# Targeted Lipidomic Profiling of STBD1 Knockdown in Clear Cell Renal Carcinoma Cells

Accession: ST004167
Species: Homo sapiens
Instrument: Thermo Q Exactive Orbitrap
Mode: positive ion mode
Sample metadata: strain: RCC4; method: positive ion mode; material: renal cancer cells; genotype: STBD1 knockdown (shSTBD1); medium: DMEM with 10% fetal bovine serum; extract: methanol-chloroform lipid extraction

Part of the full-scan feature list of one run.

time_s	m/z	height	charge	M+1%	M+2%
802	410.4331	5.8e4	-	-	-
803	852.6702	4.0e5	1	50	17
803	904.6835	1.9e5	1	44	19
803	894.6550	1.6e5	1	47	41
803	662.5860	7.7e4	-	-	-
803	828.6858	5.4e4	-	-	-
803	858.6962	4.4e4	-	-	-
805	409.9317	6.5e4	-	-	-
805	818.8563	5.4e4	1	68	-
805	921.6721	3.8e4	-	-	-
807	932.7543	1.5e5	1	65	-
807	676.6618	6.4e4	1	44	-
807	698.6438	4.3e4	1	61	-
807	716.6545	3.9e4	-	-	-
807	874.7084	3.1e4	-	-	-
808	684.6279	7.5e5	1	50	11
808	691.7452	5.2e5	1	50	11
808	662.6461	2.9e5	1	43	-
808	644.6355	2.4e5	1	52	15
808	536.5776	1.5e5	-	-	-
808	842.6654	5.8e4	1	55	-
808	700.6016	5.0e4	-	-	-
810	690.6386	9.3e4	1	49	-
810	668.6566	8.6e4	1	51	-
810	807.5437	7.0e4	-	-	-
812	829.6907	1.2e5	-	-	-
812	958.7708	8.9e4	1	62	15
812	707.5944	7.0e4	-	-	-
813	618.6199	7.5e5	1	44	9
813	848.6970	7.4e5	1	54	16
813	636.6306	7.2e5	1	43	10
813	826.7154	2.7e5	1	60	-
813	808.7044	1.3e5	1	55	-
813	816.6499	1.1e5	1	46	-
813	674.5867	9.8e4	-	-	-
813	815.7020	6.9e4	1	50	-
813	648.6309	3.3e4	-	-	-
815	1002.7844	1.2e5	1	63	-
815	1024.7658	1.2e5	1	58	-
815	786.6393	1.0e5	1	48	-
815	600.6095	8.5e4	-	-	-
815	640.6022	7.9e4	-	-	-
815	688.6246	5.3e4	-	-	-
815	856.7167	4.4e4	1	48	-
815	808.6209	3.6e4	1	70	-
815	735.5710	3.5e4	-	-	-
815	838.6316	3.2e4	-	-	-
817	646.6131	5.3e4	-	-	-
817	494.5308	4.7e4	-	-	-
822	536.5777	2.8e5	1	43	-
822	846.2951	3.7e4	-	-	-
822	621.5233	3.0e4	-	-	-
823	605.5493	8.2e5	1	41	-
823	695.6823	1.8e5	1	52	-
823	715.5458	1.7e5	1	54	-
823	1230.1201	1.7e5	1	92	35
823	830.7001	1.2e5	1	52	15
823	705.5186	6.9e4	-	-	-
823	804.6858	6.0e4	1	49	-
823	668.6202	4.6e4	-	-	-
823	984.7819	3.6e4	-	-	-
823	438.1976	3.4e4	-	-	-
825	673.5753	7.0e5	1	45	10
825	663.5336	3.1e5	1	41	12
825	631.5649	2.3e5	1	42	-
825	1272.1312	2.0e5	1	90	-
825	788.6544	8.6e4	1	48	-
825	689.5494	6.7e4	1	60	-
825	430.9143	5.9e4	-	-	-
825	420.8854	5.7e4	-	-	-
825	473.2657	4.6e4	-	-	-
825	424.8972	4.2e4	-	-	-
825	1298.1464	4.1e4	-	-	-
825	642.6032	4.0e4	-	-	-
825	1256.1368	3.8e4	1	101	-
827	699.5910	3.3e5	1	47	13
827	694.6355	5.3e4	-	-	-
830	845.8813	2.8e5	1	64	21
830	964.9022	2.2e5	1	63	-
830	686.6436	1.3e5	1	48	-
830	664.6615	1.1e5	1	48	-
830	920.7092	7.5e4	1	53	-
832	898.7272	4.4e5	1	61	19
832	843.7339	5.0e4	-	-	-
832	725.6064	4.1e4	-	-	-
833	872.7112	4.9e5	1	60	-
833	660.6275	3.1e5	1	47	-
833	638.6455	2.6e5	1	51	-
833	850.7116	2.0e5	1	54	-
833	811.7863	1.7e5	-	-	-
833	846.6961	1.4e5	1	49	-
833	828.7291	9.5e4	-	-	-
833	705.7601	8.5e4	1	45	-
833	1008.7997	4.9e4	1	51	-
833	813.7932	3.6e4	-	-	-
833	356.9097	3.2e4	-	-	-
835	894.6928	7.6e4	1	71	-
835	362.9266	6.6e4	-	-	-
835	620.6347	5.6e4	-	-	-
835	800.6899	5.1e4	-	-	-
835	220.9346	4.9e4	-	-	-
835	654.6164	3.7e4	-	-	-
835	1004.7961	3.4e4	-	-	-
835	243.9418	3.3e4	-	-	-
835	868.6777	3.2e4	1	61	-
835	923.7295	3.2e4	-	-	-
837	1022.3063	5.0e5	1	87	58
837	1021.3056	4.5e5	-	-	-
837	608.6343	1.6e5	1	50	-
837	878.6602	9.6e4	-	-	-
837	981.1742	8.8e4	-	-	-
837	725.6925	7.2e4	1	55	-
837	995.2944	6.5e4	-	-	-
837	900.6440	5.4e4	-	-	-
837	966.2519	5.1e4	-	-	-
838	676.6609	7.2e5	1	46	-
838	658.6503	5.7e5	1	56	18
838	856.6797	2.5e5	1	65	21
838	874.7176	8.7e4	-	-	-
838	603.5355	7.4e4	1	43	-
838	339.2894	6.4e4	1	32	-
840	922.7249	4.8e4	-	-	-
840	720.6950	3.7e4	-	-	-
840	233.1899	3.5e4	-	-	-
840	628.5001	3.3e4	-	-	-
841	840.7294	6.0e5	1	55	19
841	822.7184	3.1e5	1	60	-
841	656.6318	2.1e5	1	46	-
841	689.6444	8.5e4	1	71	-
841	757.6047	6.7e4	-	-	-
841	924.7414	5.7e4	-	-	-
841	653.7026	5.5e4	-	-	-
841	692.3850	5.1e4	-	-	-
841	717.6365	4.4e4	-	-	-
841	633.5502	4.0e4	-	-	-
841	695.7400	3.5e4	-	-	-
841	716.5330	3.3e4	-	-	-
843	751.7653	9.4e5	1	51	13
843	737.7497	8.5e5	1	48	17
843	688.6006	8.4e5	1	47	14
843	852.6459	6.3e5	1	55	18
843	708.6977	4.8e5	1	44	-
843	874.6270	3.4e5	1	52	13
843	723.7339	2.8e5	1	46	-
843	740.6150	2.4e5	1	51	-
843	614.6237	2.1e5	1	50	-
843	730.5856	1.8e5	1	45	38
843	264.2682	1.3e5	-	-	-
843	942.6144	1.1e5	1	47	-
843	577.5197	8.9e4	1	37	-
843	734.5968	7.5e4	-	-	-
843	932.5873	7.4e4	-	-	-
843	473.2655	5.8e4	-	-	-
843	1011.6079	4.7e4	-	-	-
843	802.5841	4.3e4	-	-	-
843	428.3850	4.1e4	-	-	-
843	1010.6034	3.9e4	-	-	-
843	863.8774	3.7e4	-	-	-
843	206.1905	3.3e4	-	-	-
843	801.6925	3.3e4	-	-	-
843	280.2635	3.2e4	-	-	-
843	722.5284	3.0e4	-	-	-
850	847.8969	3.4e4	-	-	-
855	536.4394	5.1e4	-	-	-
858	700.6592	3.1e5	1	43	-
858	678.6774	2.7e5	1	49	17
858	608.6354	4.1e4	-	-	-
860	960.7855	5.1e5	1	61	22
860	938.8038	1.2e5	1	63	-
860	920.7925	6.9e4	-	-	-
861	864.7277	3.1e5	1	55	-
861	719.7759	2.1e5	1	50	13
861	842.7455	1.6e5	1	48	-
861	812.6562	9.3e4	-	-	-
861	646.6506	7.7e4	-	-	-
863	690.6169	1.7e5	1	44	-
863	817.6118	1.6e5	1	66	-
863	696.6985	7.9e4	-	-	-
863	593.6716	7.0e4	1	44	-
865	986.8008	4.8e5	1	63	21
865	964.8194	1.2e5	1	64	-
865	946.8085	7.4e4	-	-	-
865	982.7851	5.2e4	1	67	-
868	453.1682	3.2e4	-	-	-
870	564.6091	8.7e4	-	-	-
871	686.6431	6.1e5	1	49	11
871	664.6612	2.5e5	1	47	-
871	646.6508	2.3e5	1	46	-
871	737.5850	4.7e4	-	-	-
871	844.6801	4.4e4	1	61	-
873	579.6194	2.7e5	1	41	-
875	653.6641	9.5e4	-	-	-
875	413.2665	8.9e4	1	35	-
876	1096.3247	5.1e5	1	87	59
876	1095.3242	4.3e5	-	-	-
876	226.9515	2.3e5	-	-	-
876	294.9519	1.3e5	-	-	-
876	1053.2994	1.2e5	-	-	-
876	503.9775	1.2e5	2	51	-
876	1056.1794	8.8e4	-	-	-
876	278.8933	6.8e4	-	-	-
876	352.8978	6.5e4	-	-	-
876	1040.2713	6.4e4	1	70	-
876	1068.3136	5.9e4	-	-	-
876	488.8730	3.1e4	-	-	-
878	717.5803	7.0e4	1	66	-
878	858.7314	4.4e4	1	50	-
878	696.6516	3.7e4	-	-	-
878	414.8684	3.6e4	-	-	-
880	701.6060	3.8e5	1	46	9
880	522.5618	1.1e5	-	-	-
880	671.6344	4.5e4	-	-	-
881	727.6220	3.0e5	1	52	14
881	675.5911	8.8e4	-	-	-
881	914.7011	7.3e4	-	-	-
881	722.6669	5.5e4	-	-	-
881	743.5968	5.2e4	1	52	-
883	962.8010	1.2e5	1	67	-
885	578.6244	1.1e5	-	-	-
885	926.7580	7.0e4	1	66	24
885	605.5513	4.8e4	1	42	-
885	967.8268	3.2e4	1	58	-
886	988.8164	1.1e5	1	53	-
888	777.7448	1.6e5	-	-	-
888	874.7272	1.2e5	1	56	18
888	666.6770	1.1e5	1	42	-
888	688.6585	1.0e5	1	47	-
888	755.7626	5.2e4	-	-	-
888	990.7843	3.2e4	-	-	-
890	900.7429	3.3e5	1	58	18
890	922.7251	5.6e4	1	60	24
891	636.6663	3.0e5	1	49	-
891	658.6482	1.5e5	1	50	-
893	882.7347	1.6e5	1	69	25
893	903.6630	9.9e4	-	-	-
893	880.6780	8.6e4	1	49	-
893	902.6584	6.3e4	-	-	-
893	888.6929	5.5e4	-	-	-
895	678.6767	5.2e5	1	48	12
895	660.6662	4.5e5	1	45	-
895	858.6960	2.5e5	1	58	16
895	616.6516	1.5e5	1	42	-
895	716.6315	6.3e4	-	-	-
898	514.5211	4.8e4	2	80	-
899	715.6222	4.6e4	-	-	-
901	1054.0497	6.8e4	1	67	34
903	527.5285	1.6e5	2	75	-
903	988.8166	7.2e4	-	-	-
904	1169.3432	3.8e5	1	100	-
904	216.9228	1.3e5	-	-	-
904	984.7987	7.0e4	1	66	-
904	1030.8186	6.2e4	1	82	-
904	1014.8308	5.7e4	1	70	-
904	1010.8166	4.8e4	1	92	-
904	218.9198	4.4e4	-	-	-
906	579.6189	5.7e5	1	42	-
906	685.4365	1.1e5	1	46	12
906	605.6349	1.1e5	-	-	-
906	636.6655	6.3e4	-	-	-
906	239.2248	5.9e4	-	-	-
906	547.4726	5.8e4	1	42	-
906	790.6921	4.0e4	-	-	-
906	795.6474	3.7e4	-	-	-
908	1416.9925	6.0e4	1	84	-
908	1421.9470	5.4e4	1	83	40
908	1443.9258	3.3e4	-	-	-
909	702.6739	3.0e5	1	42	-
909	680.6926	2.9e5	1	46	-
909	510.0099	1.9e5	2	68	-
909	1019.0124	6.7e4	-	-	-
909	1399.9670	4.2e4	1	109	-
909	840.7089	3.2e4	-	-	-
911	1443.0082	9.8e4	1	77	-
911	1447.9635	7.7e4	1	86	-
911	1425.9817	7.4e4	1	110	44
911	1469.9423	4.7e4	1	90	44
911	1491.9276	4.1e4	1	74	38
911	574.4920	3.9e4	-	-	-
913	896.7134	1.5e5	-	-	-
916	1469.0236	8.5e4	1	79	42
916	1474.9835	5.7e4	-	-	-
916	1496.9644	3.7e4	1	77	-
919	729.6373	3.1e5	1	54	-
921	755.6533	1.8e5	-	-	-
921	877.7842	4.4e4	-	-	-
923	703.6218	1.9e5	-	-	-
924	921.7438	1.2e5	-	-	-
924	798.7312	1.1e5	-	-	-
924	454.2327	9.4e4	-	-	-
924	587.5045	4.5e4	-	-	-
924	1495.0381	4.1e4	-	-	-
924	388.2545	4.0e4	-	-	-
924	540.5357	3.9e4	-	-	-
924	410.8567	3.8e4	-	-	-
924	821.6643	3.7e4	-	-	-
924	816.7077	3.7e4	-	-	-
924	261.1310	3.6e4	-	-	-
926	907.7287	8.4e5	1	64	25
926	1230.3479	8.0e5	1	97	76
926	1229.3468	6.3e5	-	-	-
926	901.6467	5.8e5	1	66	28
926	922.7655	4.6e5	1	58	-
926	740.6761	3.9e5	1	53	-
926	1244.3633	3.6e5	1	116	70
926	964.8113	1.8e5	-	-	-
926	467.3158	1.7e5	-	-	-
926	713.5506	1.3e5	-	-	-
926	441.2996	1.3e5	-	-	-
926	723.6262	1.2e5	1	51	-
926	577.4247	1.2e5	-	-	-
926	1248.3608	9.8e4	-	-	-
926	944.7710	9.4e4	1	76	-
926	217.1947	6.3e4	-	-	-
926	659.5056	6.1e4	-	-	-
926	279.1590	6.0e4	-	-	-
926	1375.9661	5.0e4	-	-	-
926	1462.9808	3.9e4	-	-	-
926	265.0034	3.8e4	-	-	-
926	269.1746	3.7e4	-	-	-
926	615.4899	3.6e4	-	-	-
926	243.1590	3.5e4	-	-	-
926	381.8996	3.4e4	-	-	-
926	271.1902	3.2e4	-	-	-
926	660.6771	3.0e4	-	-	-
926	344.3159	3.0e4	-	-	-
927	766.6919	5.3e5	1	48	-
927	745.6319	2.8e5	-	-	-
927	1243.3626	2.7e5	-	-	-
927	1445.9418	8.2e4	1	81	-
927	949.7256	7.1e4	1	61	-
927	1397.9491	4.9e4	1	67	-
927	1392.9939	4.5e4	-	-	-
927	265.1797	4.4e4	-	-	-
927	918.7552	3.8e4	-	-	-
927	495.4408	3.8e4	-	-	-
927	309.2056	3.4e4	-	-	-
929	575.5039	8.6e5	1	39	-
929	771.6474	3.8e5	1	56	-
929	1419.0073	1.9e5	1	86	43
929	1423.9617	1.7e5	1	93	54
929	1401.9819	1.6e5	1	105	47
929	1471.9588	1.5e5	1	95	58
929	928.7733	9.2e4	1	62	-
929	547.4724	8.0e4	1	34	-
929	902.7567	7.3e4	1	59	-
929	550.4917	6.3e4	-	-	-
929	1054.0496	5.7e4	-	-	-
929	1467.9287	4.8e4	-	-	-
929	521.4570	3.4e4	-	-	-
931	1445.0234	4.3e5	1	88	43
931	1427.9971	3.4e5	1	86	40
931	792.7081	3.1e5	1	57	15
931	1449.9786	3.1e5	1	89	48
931	797.6634	2.5e5	1	67	18
931	573.4885	1.3e5	-	-	-
931	842.7240	1.2e5	1	56	-
931	1493.9426	1.0e5	1	99	-
931	847.6794	8.2e4	1	66	-
931	870.7445	4.3e4	-	-	-
931	813.6375	3.9e4	1	74	-
932	1042.8634	1.7e5	1	60	-
934	1471.0392	3.8e5	1	84	41
934	694.6138	3.5e5	-	-	-
934	1454.0127	3.4e5	1	88	52
934	1475.9944	3.2e5	1	94	50
934	599.5042	1.7e5	1	42	-
934	1497.9757	1.7e5	1	96	-
934	1068.8788	1.6e5	1	75	-
934	1519.9592	1.0e5	1	85	-
934	1058.8735	7.3e4	1	68	-
934	1032.8582	7.1e4	1	66	27
934	528.5361	6.8e4	2	79	-
934	1012.8318	5.8e4	1	61	-
934	1056.0633	3.6e4	1	80	-
934	1578.9186	3.1e4	-	-	-
936	728.6190	1.6e5	-	-	-
936	723.6635	1.2e5	1	44	-
936	385.3491	5.4e4	-	-	-
936	752.5625	4.9e4	-	-	-
936	641.5121	4.4e4	-	-	-
936	702.5390	4.0e4	-	-	-
937	818.7240	3.2e5	1	66	-
937	970.7868	2.5e5	1	67	-
937	975.7423	1.8e5	1	71	-
937	996.8024	1.4e5	1	70	-
937	745.7338	1.3e5	-	-	-
937	1001.7585	9.0e4	-	-	-
937	1094.8949	7.1e4	1	71	-
937	744.5917	5.3e4	-	-	-
937	367.3363	4.7e4	-	-	-
937	839.6530	3.8e4	-	-	-
939	849.6949	2.9e5	1	60	-
939	823.6792	2.7e5	1	59	18
939	1497.0546	8.7e4	1	94	-
939	1415.9972	6.2e4	1	91	-
939	1437.9788	6.0e4	1	70	-
939	1434.0252	5.6e4	-	-	-
939	1503.0110	5.3e4	-	-	-
940	561.5582	7.8e5	1	36	-
940	868.7395	3.2e5	1	65	-
